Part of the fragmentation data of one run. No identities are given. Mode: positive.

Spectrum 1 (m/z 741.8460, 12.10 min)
peak_list = [(129.988, 199), (158.965, 244), (200.951, 529), (226.950, 955), (265.959, 402), (305.968, 192), (332.957, 209), (335.070, 223), (336.926, 999), (362.922, 281), (401.937, 247), (402.952, 189), (404.916, 371), (430.916, 288), (538.230, 192), (566.882, 302), (581.440, 189), (622.931, 209)]

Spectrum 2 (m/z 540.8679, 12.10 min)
peak_list = [(95.084, 202), (123.040, 229), (123.122, 246), (127.115, 185), (129.984, 185), (132.992, 256), (133.082, 172), (158.964, 690), (161.128, 215), (200.952, 999), (226.950, 225), (243.951, 222), (282.276, 175), (298.904, 246), (373.112, 178), (412.363, 172), (504.830, 188), (506.297, 165)]

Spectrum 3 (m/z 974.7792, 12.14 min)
peak_list = [(158.962, 180), (226.954, 280), (278.113, 158), (294.937, 262), (362.928, 393), (363.929, 153), (430.916, 999), (498.905, 722), (499.909, 173), (566.893, 747), (567.894, 218), (585.982, 143), (634.884, 633), (702.871, 304), (770.858, 247), (835.647, 225), (838.850, 193), (844.961, 148)]

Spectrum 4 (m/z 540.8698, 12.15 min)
peak_list = [(130.988, 124), (135.001, 139), (158.966, 398), (197.977, 180), (198.983, 121), (200.952, 999), (201.959, 119), (226.949, 386), (243.936, 114), (268.037, 168), (270.977, 116), (281.038, 146), (282.287, 136), (294.948, 111), (379.899, 168), (475.326, 143), (502.354, 121), (521.322, 136)]

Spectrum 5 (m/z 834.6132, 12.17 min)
peak_list = [(158.966, 389), (226.951, 999), (265.963, 204), (294.942, 204), (362.928, 880), (379.275, 146), (420.895, 151), (430.913, 734), (477.428, 148), (491.325, 139), (498.903, 413), (558.180, 160), (559.469, 148), (562.491, 141), (634.869, 282), (702.879, 146), (770.881, 175), (828.828, 175)]

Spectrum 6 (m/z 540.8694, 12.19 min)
peak_list = [(129.987, 194), (135.002, 230), (138.067, 155), (158.957, 165), (200.950, 999), (201.952, 298), (226.951, 909), (264.136, 162), (265.960, 518), (270.977, 244), (280.240, 205), (336.922, 460), (362.922, 244), (378.918, 201), (430.903, 216), (447.901, 176), (538.373, 223), (539.154, 169)]

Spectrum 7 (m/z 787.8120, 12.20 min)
peak_list = [(158.963, 553), (200.957, 247), (225.065, 220), (226.951, 999), (243.935, 302), (257.008, 199), (294.938, 357), (333.949, 206), (362.929, 391), (376.955, 196), (379.925, 192), (447.900, 519), (522.594, 330), (544.467, 189), (582.880, 223), (663.860, 209), (687.506, 192), (785.534, 292)]

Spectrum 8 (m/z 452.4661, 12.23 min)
peak_list = [(135.004, 686), (135.046, 716), (183.009, 805), (200.197, 999), (201.195, 507), (227.952, 805), (228.235, 924), (239.785, 686), (240.047, 522), (256.259, 910), (257.260, 701), (319.123, 701), (322.934, 388), (326.337, 567), (335.198, 716), (341.248, 582), (385.175, 626), (396.304, 611)]

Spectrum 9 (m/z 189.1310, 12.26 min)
peak_list = [(103.958, 114), (106.903, 138), (108.077, 155), (119.064, 197), (134.012, 155), (134.097, 999), (135.103, 168), (136.105, 123), (145.090, 155), (148.107, 161), (149.119, 583), (150.124, 132), (159.091, 132), (172.106, 48), (173.112, 138), (174.119, 332)]

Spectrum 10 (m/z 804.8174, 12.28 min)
peak_list = [(107.967, 153), (158.963, 163), (159.965, 157), (226.949, 999), (227.962, 219), (258.120, 153), (363.922, 173), (380.899, 157), (430.915, 346), (498.894, 264), (564.456, 189), (566.890, 611), (617.526, 163), (671.524, 183), (702.857, 202), (703.887, 173), (770.597, 160), (770.862, 219)]

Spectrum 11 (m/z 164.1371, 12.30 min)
peak_list = [(105.057, 78), (106.067, 67), (106.083, 108), (115.052, 87), (118.067, 87), (119.077, 80), (119.096, 67), (120.081, 213), (121.087, 162), (123.088, 78), (134.097, 595), (134.119, 89), (135.104, 999), (136.107, 89), (148.110, 173), (148.133, 97), (149.117, 387), (149.908, 56)]

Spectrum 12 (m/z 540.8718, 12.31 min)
peak_list = [(129.988, 257), (132.996, 135), (170.958, 140), (200.952, 999), (201.952, 151), (209.070, 132), (226.952, 291), (243.949, 154), (265.965, 138), (267.065, 167), (270.272, 130), (270.987, 138), (296.943, 172), (313.992, 178), (314.899, 162), (336.926, 132), (378.905, 122), (391.340, 164)]

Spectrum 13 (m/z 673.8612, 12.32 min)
peak_list = [(129.986, 296), (158.962, 181), (200.952, 543), (221.103, 146), (226.952, 999), (265.962, 567), (266.968, 181), (336.924, 565), (362.924, 304), (366.895, 165), (375.291, 155), (394.294, 149), (401.934, 213), (404.047, 160), (404.904, 163), (430.911, 288), (447.371, 141), (671.569, 298)]

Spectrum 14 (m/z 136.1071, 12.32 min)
peak_list = [(91.055, 31), (93.079, 42), (95.070, 33), (105.056, 39), (106.065, 260), (107.066, 36), (118.068, 88), (119.071, 52), (120.081, 582), (120.952, 31), (121.088, 999), (122.093, 120), (124.074, 33), (134.097, 99)]

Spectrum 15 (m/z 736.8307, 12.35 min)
peak_list = [(158.963, 307), (226.950, 999), (235.090, 222), (244.934, 143), (294.936, 274), (360.334, 137), (362.923, 779), (404.911, 269), (420.363, 165), (421.318, 137), (430.912, 401), (432.068, 181), (432.908, 137), (498.906, 313), (499.903, 143), (566.887, 294), (635.958, 140), (728.833, 148)]

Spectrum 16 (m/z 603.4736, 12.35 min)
peak_list = [(108.029, 82), (123.008, 157), (135.004, 84), (158.962, 203), (209.185, 75), (226.952, 999), (227.953, 92), (231.010, 75), (249.147, 82), (265.964, 196), (277.207, 89), (329.216, 82), (347.291, 96), (361.313, 121), (362.923, 242), (445.376, 115), (475.377, 101), (489.386, 83)]

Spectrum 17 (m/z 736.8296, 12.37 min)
peak_list = [(158.976, 188), (158.995, 185), (160.986, 185), (226.972, 999), (227.972, 154), (294.961, 314), (306.150, 177), (362.893, 157), (362.965, 554), (404.410, 174), (430.955, 548), (461.434, 174), (498.955, 228), (566.942, 311), (568.970, 171), (603.539, 180), (673.594, 163), (702.923, 245)]

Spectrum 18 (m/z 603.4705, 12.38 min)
peak_list = [(123.019, 155), (129.998, 164), (158.979, 519), (160.989, 128), (207.155, 119), (226.972, 999), (227.974, 142), (263.254, 126), (265.988, 137), (294.967, 106), (306.283, 128), (319.295, 169), (362.966, 257), (375.370, 147), (434.918, 108), (475.413, 259), (489.439, 216), (601.557, 133)]

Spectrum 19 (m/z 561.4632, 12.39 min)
peak_list = [(135.026, 154), (137.075, 151), (180.167, 166), (226.984, 452), (264.232, 168), (282.065, 163), (331.278, 149), (348.333, 166), (362.322, 170), (373.324, 147), (375.210, 159), (445.432, 151), (459.443, 173), (473.464, 999), (474.465, 196), (543.556, 173), (559.465, 204), (559.593, 365)]

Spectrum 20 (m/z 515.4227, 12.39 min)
peak_list = [(107.980, 462), (158.986, 999), (174.964, 462), (175.982, 548), (176.000, 634), (198.007, 462), (200.982, 935), (226.986, 376), (238.944, 451), (242.961, 495), (264.967, 462), (271.008, 398), (328.170, 344), (381.341, 591), (420.169, 451), (431.257, 398), (513.592, 526), (515.416, 441)]

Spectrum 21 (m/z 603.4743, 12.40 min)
peak_list = [(123.023, 208), (158.986, 507), (221.148, 213), (226.984, 999), (230.092, 149), (239.150, 144), (263.232, 144), (265.997, 391), (277.256, 168), (319.304, 187), (404.410, 154), (459.426, 159), (475.441, 192), (476.439, 253), (489.463, 206), (490.471, 218), (516.469, 151), (601.494, 227)]

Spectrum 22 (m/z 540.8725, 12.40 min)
peak_list = [(130.004, 201), (135.021, 134), (158.989, 178), (198.001, 138), (200.980, 999), (201.984, 123), (202.981, 127), (204.091, 138), (225.031, 145), (226.987, 127), (243.967, 98), (243.991, 172), (265.992, 118), (268.729, 114), (271.012, 183), (362.989, 145), (405.979, 100), (538.699, 98)]

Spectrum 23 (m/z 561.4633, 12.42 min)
peak_list = [(180.119, 138), (189.131, 119), (216.938, 96), (218.927, 98), (226.959, 228), (237.165, 90), (247.261, 82), (306.267, 96), (317.225, 132), (319.268, 87), (331.245, 88), (459.400, 148), (460.405, 100), (473.419, 999), (474.416, 125), (543.491, 138), (544.485, 87), (559.408, 113)]

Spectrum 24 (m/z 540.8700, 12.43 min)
peak_list = [(129.994, 166), (137.100, 163), (154.021, 132), (158.973, 329), (161.138, 116), (200.961, 999), (204.971, 135), (215.115, 122), (226.962, 163), (234.199, 138), (240.243, 169), (243.006, 182), (243.955, 160), (265.066, 113), (265.970, 125), (307.953, 119), (378.935, 119), (538.637, 135)]

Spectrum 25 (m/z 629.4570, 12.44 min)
peak_list = [(191.098, 208), (206.121, 217), (226.948, 564), (259.152, 214), (267.969, 199), (294.937, 243), (319.253, 287), (445.350, 340), (446.447, 195), (461.399, 271), (473.389, 999), (488.884, 199), (515.390, 202), (561.485, 435), (563.501, 249), (583.467, 334), (611.493, 630), (627.491, 249)]

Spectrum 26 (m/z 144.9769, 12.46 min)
peak_list = [(103.032, 126), (103.955, 315), (105.951, 102), (121.964, 999), (122.966, 45), (123.962, 324), (131.962, 226), (131.982, 52), (132.071, 141), (133.959, 389), (134.098, 124)]

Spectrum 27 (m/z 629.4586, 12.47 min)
peak_list = [(158.959, 514), (226.950, 586), (263.209, 259), (319.263, 474), (354.891, 270), (433.339, 291), (445.362, 999), (446.365, 496), (473.395, 546), (543.412, 327), (543.468, 341), (544.441, 295), (561.482, 676), (562.491, 341), (563.500, 298), (583.467, 453), (611.502, 694), (612.498, 482)]

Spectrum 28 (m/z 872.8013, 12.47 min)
peak_list = [(158.960, 265), (159.959, 180), (226.950, 999), (265.960, 203), (333.946, 237), (362.922, 265), (430.912, 548), (431.909, 231), (534.934, 174), (558.864, 191), (561.473, 251), (631.500, 174), (634.869, 211), (645.311, 194), (668.917, 183), (702.853, 225), (770.874, 163), (838.848, 220)]

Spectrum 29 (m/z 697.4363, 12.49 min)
peak_list = [(149.083, 138), (226.952, 197), (306.249, 188), (317.207, 136), (375.326, 215), (420.385, 145), (420.907, 138), (433.357, 217), (445.362, 999), (446.365, 509), (446.451, 133), (460.389, 212), (474.396, 133), (489.893, 147), (545.480, 138), (561.483, 506), (562.481, 459), (629.510, 264)]

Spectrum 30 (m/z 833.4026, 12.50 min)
peak_list = [(158.965, 172), (226.886, 94), (226.949, 999), (227.953, 178), (294.933, 236), (333.021, 76), (362.919, 76), (421.340, 87), (430.909, 92), (443.353, 80), (470.884, 78), (488.861, 87), (498.902, 76), (530.861, 80), (562.490, 78), (563.496, 83), (566.887, 98), (583.462, 162)]

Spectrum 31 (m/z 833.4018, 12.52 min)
peak_list = [(150.133, 59), (158.962, 276), (182.056, 62), (226.951, 999), (294.936, 104), (354.888, 52), (362.928, 128), (379.911, 55), (419.261, 52), (422.892, 80), (423.890, 52), (426.089, 52), (430.909, 73), (448.895, 60), (561.487, 127), (562.489, 81), (583.458, 146), (585.461, 56)]

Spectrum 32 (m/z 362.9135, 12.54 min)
peak_list = [(90.977, 399), (158.962, 999), (159.110, 50), (176.107, 130), (224.945, 67), (226.952, 284), (230.063, 97), (231.061, 102), (232.063, 92), (289.229, 100), (291.151, 100), (303.141, 137), (361.237, 65), (361.290, 122)]

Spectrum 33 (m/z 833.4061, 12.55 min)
peak_list = [(158.963, 566), (165.090, 75), (180.078, 78), (226.950, 999), (227.948, 126), (242.919, 89), (294.933, 261), (306.253, 78), (362.921, 197), (407.868, 81), (409.155, 87), (430.915, 197), (540.883, 128), (583.465, 147), (624.834, 77), (634.889, 77), (768.619, 81), (786.287, 77)]

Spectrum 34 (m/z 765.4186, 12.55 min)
peak_list = [(158.965, 765), (181.086, 163), (226.951, 999), (227.956, 116), (270.992, 133), (352.898, 153), (422.880, 126), (423.903, 136), (430.918, 195), (459.379, 141), (473.892, 123), (543.464, 118), (556.852, 143), (558.849, 200), (561.471, 220), (562.492, 128), (583.462, 141), (631.513, 175)]

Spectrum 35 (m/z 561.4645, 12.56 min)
peak_list = [(177.125, 89), (226.949, 107), (249.180, 52), (263.193, 78), (277.211, 67), (303.187, 61), (306.247, 68), (319.260, 74), (320.265, 80), (445.363, 999), (446.365, 300), (447.379, 86), (459.379, 219), (460.378, 91), (473.395, 99), (474.400, 96), (501.418, 53), (543.476, 94)]

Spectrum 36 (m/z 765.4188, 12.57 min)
peak_list = [(158.963, 602), (181.024, 127), (226.951, 999), (227.948, 107), (355.034, 144), (362.925, 247), (420.886, 168), (425.145, 123), (430.908, 150), (432.373, 105), (433.926, 125), (498.899, 109), (538.899, 121), (561.485, 330), (573.428, 111), (583.455, 121), (591.870, 107), (668.008, 107)]

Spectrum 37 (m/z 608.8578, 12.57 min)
peak_list = [(129.991, 361), (158.966, 150), (180.144, 163), (181.078, 163), (194.085, 175), (200.949, 999), (207.132, 204), (226.950, 575), (227.955, 160), (265.959, 412), (269.003, 198), (279.177, 153), (336.930, 456), (433.350, 268), (447.883, 166), (463.272, 201), (475.405, 156), (490.396, 172)]

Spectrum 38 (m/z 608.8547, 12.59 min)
peak_list = [(90.978, 229), (129.990, 143), (158.963, 201), (175.962, 176), (200.952, 999), (226.948, 342), (228.957, 138), (249.172, 131), (265.962, 249), (266.961, 138), (333.945, 151), (336.922, 138), (378.918, 146), (383.945, 154), (447.391, 199), (449.399, 131), (475.410, 151), (481.207, 154)]

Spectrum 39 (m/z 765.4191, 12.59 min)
peak_list = [(90.978, 84), (129.987, 85), (158.962, 394), (216.923, 90), (226.949, 999), (227.957, 138), (306.253, 92), (352.902, 82), (354.884, 165), (362.929, 185), (427.204, 85), (561.485, 135), (562.476, 152), (583.478, 93), (584.457, 103), (593.498, 82), (631.505, 149), (633.530, 84)]

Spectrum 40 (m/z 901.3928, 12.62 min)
peak_list = [(133.076, 84), (226.952, 999), (228.955, 87), (242.920, 101), (257.076, 77), (267.981, 92), (294.940, 149), (362.924, 236), (423.954, 77), (430.912, 131), (431.355, 81), (490.870, 81), (511.421, 87), (545.476, 99), (561.483, 108), (583.471, 146), (634.876, 93), (636.873, 83)]

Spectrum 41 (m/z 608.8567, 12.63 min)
peak_list = [(119.047, 111), (129.987, 131), (158.965, 107), (180.106, 106), (200.911, 111), (200.952, 999), (201.046, 127), (201.952, 110), (226.949, 418), (265.960, 123), (300.108, 107), (336.927, 194), (349.304, 137), (362.923, 111), (447.374, 321), (448.391, 123), (468.026, 104), (475.382, 174)]

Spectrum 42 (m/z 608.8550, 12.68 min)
peak_list = [(184.069, 183), (200.951, 507), (201.032, 192), (226.949, 296), (247.129, 183), (265.960, 623), (270.982, 171), (336.925, 999), (347.304, 183), (362.932, 189), (401.939, 220), (404.912, 461), (405.349, 171), (430.914, 183), (448.380, 217), (491.403, 217), (514.892, 168), (521.320, 183)]

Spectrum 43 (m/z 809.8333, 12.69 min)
peak_list = [(135.108, 158), (150.127, 315), (158.965, 307), (217.044, 158), (226.951, 999), (265.961, 546), (311.185, 208), (333.949, 155), (336.927, 256), (362.925, 295), (375.940, 158), (401.935, 484), (404.912, 214), (430.913, 459), (448.003, 155), (469.932, 262), (472.898, 318), (807.627, 175)]

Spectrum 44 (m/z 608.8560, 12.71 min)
peak_list = [(129.987, 129), (150.118, 156), (151.076, 139), (197.971, 156), (200.951, 999), (226.948, 295), (243.938, 183), (265.961, 213), (268.968, 126), (270.970, 139), (271.972, 131), (291.229, 129), (336.922, 265), (378.993, 129), (447.392, 131), (541.318, 131), (543.473, 129), (574.530, 126)]

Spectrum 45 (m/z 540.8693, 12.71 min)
peak_list = [(122.108, 181), (129.985, 251), (132.988, 223), (155.104, 129), (158.959, 145), (162.946, 120), (179.101, 152), (200.951, 999), (226.949, 148), (270.979, 124), (294.950, 160), (299.344, 124), (537.607, 216), (538.349, 117), (538.409, 157), (538.552, 155), (538.614, 204), (538.662, 143)]

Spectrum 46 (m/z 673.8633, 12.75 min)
peak_list = [(90.973, 139), (190.931, 170), (200.951, 207), (226.952, 397), (243.946, 120), (265.959, 999), (334.301, 136), (336.931, 343), (405.303, 132), (431.922, 150), (461.400, 116), (472.943, 114), (507.139, 139), (517.458, 118), (520.519, 120), (598.469, 141), (614.559, 109), (671.471, 127)]

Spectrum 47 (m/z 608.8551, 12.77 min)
peak_list = [(158.961, 177), (200.951, 999), (201.955, 211), (226.951, 458), (242.918, 336), (265.958, 440), (270.973, 244), (294.944, 168), (333.939, 168), (336.926, 868), (337.938, 195), (362.926, 165), (404.917, 550), (418.386, 284), (425.881, 171), (430.916, 302), (463.077, 192), (490.398, 168)]

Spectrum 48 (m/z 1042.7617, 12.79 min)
peak_list = [(226.951, 999), (362.926, 249), (430.908, 573), (431.916, 196), (498.894, 610), (499.911, 302), (517.076, 212), (566.882, 856), (598.933, 193), (634.877, 619), (636.884, 193), (688.442, 199), (702.856, 598), (703.863, 280), (770.608, 205), (770.859, 361), (825.449, 190), (838.844, 215)]

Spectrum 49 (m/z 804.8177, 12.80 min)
peak_list = [(158.961, 116), (226.951, 999), (265.966, 116), (294.939, 184), (362.921, 189), (369.203, 105), (430.911, 389), (465.216, 130), (498.896, 459), (529.871, 119), (530.855, 121), (566.885, 198), (626.833, 114), (634.881, 114), (702.852, 145), (707.024, 112), (733.596, 116), (770.839, 151)]

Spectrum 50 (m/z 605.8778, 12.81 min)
peak_list = [(129.985, 563), (152.080, 249), (158.961, 174), (197.971, 364), (198.947, 180), (200.951, 678), (226.948, 999), (265.959, 783), (291.157, 187), (303.306, 197), (336.932, 180), (363.934, 187), (390.307, 180), (438.951, 242), (447.380, 210), (467.224, 177), (475.407, 174), (603.528, 236)]

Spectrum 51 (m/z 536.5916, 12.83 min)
peak_list = [(128.952, 288), (129.986, 948), (158.967, 595), (170.058, 416), (197.971, 333), (216.919, 301), (226.950, 999), (265.960, 544), (267.119, 326), (270.317, 410), (299.915, 365), (300.298, 352), (301.022, 365), (417.964, 269), (445.333, 371), (471.342, 295), (533.491, 314), (534.508, 333)]

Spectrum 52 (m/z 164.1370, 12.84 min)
peak_list = [(79.077, 79), (92.047, 68), (105.058, 43), (108.076, 78), (118.062, 40), (119.072, 65), (120.080, 489), (121.088, 78), (134.095, 860), (135.103, 999), (135.137, 63), (136.107, 72), (137.144, 52), (147.096, 61), (148.109, 241), (149.068, 68), (149.120, 434), (150.119, 75)]

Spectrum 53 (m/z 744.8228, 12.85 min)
peak_list = [(158.964, 232), (226.950, 999), (265.956, 367), (333.950, 196), (336.925, 376), (362.931, 277), (378.902, 184), (401.928, 295), (406.958, 205), (430.908, 247), (447.380, 180), (469.918, 277), (472.902, 349), (498.899, 226), (541.903, 193), (550.190, 180), (605.901, 196), (634.862, 250)]

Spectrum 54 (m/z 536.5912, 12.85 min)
peak_list = [(129.985, 999), (158.962, 391), (197.976, 572), (226.951, 885), (227.951, 331), (254.283, 319), (264.941, 331), (265.965, 319), (266.963, 355), (269.293, 289), (270.313, 325), (282.277, 301), (298.916, 319), (300.877, 349), (366.904, 295), (396.301, 283), (399.246, 289), (453.229, 355)]

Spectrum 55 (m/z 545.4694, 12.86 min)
peak_list = [(209.077, 856), (216.917, 587), (265.106, 793), (281.178, 809), (306.126, 619), (324.737, 825), (333.408, 555), (333.659, 396), (333.808, 381), (349.262, 999), (394.899, 729), (478.061, 793), (529.343, 745), (542.357, 650), (542.463, 428), (543.432, 539), (543.466, 603), (543.525, 666)]

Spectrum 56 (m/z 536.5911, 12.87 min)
peak_list = [(129.986, 999), (158.962, 922), (159.969, 543), (162.940, 396), (191.033, 465), (200.944, 681), (226.950, 964), (265.959, 784), (266.085, 387), (275.193, 517), (282.277, 482), (298.920, 474), (309.204, 405), (317.132, 595), (351.172, 439), (361.212, 405), (363.272, 405), (388.170, 508)]

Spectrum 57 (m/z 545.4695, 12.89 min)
peak_list = [(135.001, 542), (163.146, 648), (200.954, 595), (223.097, 393), (226.949, 404), (244.935, 638), (271.003, 574), (273.170, 446), (298.912, 446), (336.921, 563), (363.284, 489), (394.880, 478), (399.262, 383), (479.163, 563), (537.515, 361), (543.345, 542), (543.468, 999), (543.554, 446)]

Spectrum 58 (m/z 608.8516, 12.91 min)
peak_list = [(200.952, 740), (226.948, 999), (265.957, 231), (265.999, 222), (268.964, 203), (270.980, 281), (294.931, 237), (333.952, 194), (336.922, 943), (337.061, 200), (337.924, 197), (362.920, 428), (378.891, 197), (403.950, 209), (404.913, 656), (405.932, 200), (447.905, 187), (545.487, 278)]

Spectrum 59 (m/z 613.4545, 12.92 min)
peak_list = [(135.103, 102), (141.097, 93), (150.134, 107), (158.962, 113), (177.093, 99), (226.950, 236), (265.966, 84), (272.974, 80), (276.930, 84), (298.917, 82), (394.016, 77), (423.894, 85), (545.489, 999), (545.883, 76), (546.069, 77), (546.489, 509), (546.564, 91), (547.492, 106)]

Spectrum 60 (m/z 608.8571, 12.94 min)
peak_list = [(107.967, 163), (200.953, 999), (226.948, 672), (227.961, 179), (265.959, 404), (268.958, 166), (336.923, 876), (337.928, 225), (404.913, 429), (430.903, 166), (447.383, 182), (465.224, 166), (469.928, 166), (472.895, 170), (514.891, 170), (542.913, 173), (543.497, 213), (545.475, 271)]

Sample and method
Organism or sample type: Acropora yongei
Mass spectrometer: maXis
Study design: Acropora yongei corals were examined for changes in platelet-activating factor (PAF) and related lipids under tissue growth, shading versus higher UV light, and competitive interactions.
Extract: 70% methanol
Method: C18 UPLC, positive ESI, maXis Q-TOF
Material: coral tissue extract
Data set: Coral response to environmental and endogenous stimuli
